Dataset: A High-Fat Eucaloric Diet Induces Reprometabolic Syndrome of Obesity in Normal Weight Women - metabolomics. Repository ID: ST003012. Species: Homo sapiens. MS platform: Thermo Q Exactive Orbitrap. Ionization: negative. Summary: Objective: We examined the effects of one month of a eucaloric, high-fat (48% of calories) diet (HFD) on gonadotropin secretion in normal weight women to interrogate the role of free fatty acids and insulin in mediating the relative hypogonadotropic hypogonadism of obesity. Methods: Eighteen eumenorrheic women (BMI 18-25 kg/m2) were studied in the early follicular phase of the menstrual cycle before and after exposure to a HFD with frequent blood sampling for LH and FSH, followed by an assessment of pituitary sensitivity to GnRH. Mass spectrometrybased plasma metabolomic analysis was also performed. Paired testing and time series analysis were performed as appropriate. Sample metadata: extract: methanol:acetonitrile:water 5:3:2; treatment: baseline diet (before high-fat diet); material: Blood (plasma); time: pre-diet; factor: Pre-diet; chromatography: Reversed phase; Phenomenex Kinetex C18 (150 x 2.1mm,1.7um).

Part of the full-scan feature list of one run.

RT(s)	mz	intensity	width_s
64	207.051	7.6e3	8
64	86.006	7.6e3	2
65	165.041	4.2e4	12
65	124.014	3.7e4	31
65	156.040	2.4e4	39
65	123.030	1.3e4	36
65	131.034	1.2e4	11
66	84.021	1.6e4	43
66	162.030	1.2e4	35
66	150.961	1.1e4	5
66	125.928	8.9e3	13
66	117.931	1.3e4	38
66	381.978	9.0e3	5
66	76.957	8.3e3	5
67	172.965	9.8e3	4
67	96.044	9.5e3	22
67	116.924	5.6e4	9
67	220.960	2.7e4	47
67	149.035	1.5e4	22
67	177.041	1.4e4	30
67	260.060	1.3e4	12
67	242.911	1.3e4	35
67	132.019	1.2e4	31
67	147.030	1.2e4	9
67	246.888	1.0e4	7
67	89.013	1.0e4	32
67	171.066	1.0e4	30
67	144.056	9.8e3	17
67	128.009	9.6e3	9
67	293.892	9.2e3	6
67	256.866	8.7e3	7
67	165.030	8.6e3	3
67	78.965	8.3e3	2
67	168.972	7.9e3	4
68	66.008	2.4e4	47
69	196.072	7.9e3	11
69	122.966	7.5e3	6
69	162.019	7.4e3	6
70	193.926	1.5e4	38
70	214.072	1.3e4	9
70	230.955	7.6e3	4
70	90.932	7.6e3	3
70	232.059	2.3e4	11
70	80.000	1.2e4	21
70	337.797	1.2e4	7
70	118.003	8.0e3	8
71	145.051	2.0e4	7
71	124.003	1.1e4	7
71	141.091	1.0e4	19
71	293.892	9.5e3	11
72	204.063	1.5e4	10
72	111.044	8.6e3	3
72	154.946	2.2e5	42
72	174.954	1.4e5	42
72	90.018	7.2e4	38
72	243.909	4.7e4	38
72	197.903	3.1e4	31
72	133.040	2.2e4	55
72	106.013	2.1e4	35
72	99.027	2.1e4	39
72	147.044	2.0e4	9
72	219.963	1.9e4	28
72	156.004	1.8e4	30
72	180.066	1.7e4	12
72	171.040	1.5e4	42
72	123.038	1.2e4	33
72	166.025	1.2e4	31
72	96.027	1.0e4	13
72	288.899	9.7e3	5
72	262.927	9.5e3	8
72	169.086	9.4e3	6
72	198.051	9.1e3	12
72	137.966	8.7e3	4
72	146.960	8.4e3	6
72	142.013	8.0e3	6
73	88.003	7.9e4	42
73	94.982	2.2e4	16
73	142.989	1.7e4	42
73	85.998	1.3e4	33
73	150.961	8.8e3	3
73	148.918	7.3e3	4
73	92.032	1.2e4	39
73	166.957	1.1e4	6
73	123.008	8.1e3	8
73	92.006	7.6e3	11
74	173.957	1.8e5	41
74	218.963	1.6e5	45
74	158.938	3.3e4	41
74	153.030	2.9e4	41
74	310.902	2.5e4	34
74	160.938	2.4e4	45
74	257.925	2.4e4	36
74	169.908	2.2e4	19
74	130.013	2.1e4	37
74	194.056	2.1e4	34
74	134.895	2.0e4	13
74	145.024	1.7e4	38
74	92.964	1.7e4	32
74	237.007	1.5e4	9
74	292.892	1.3e4	33
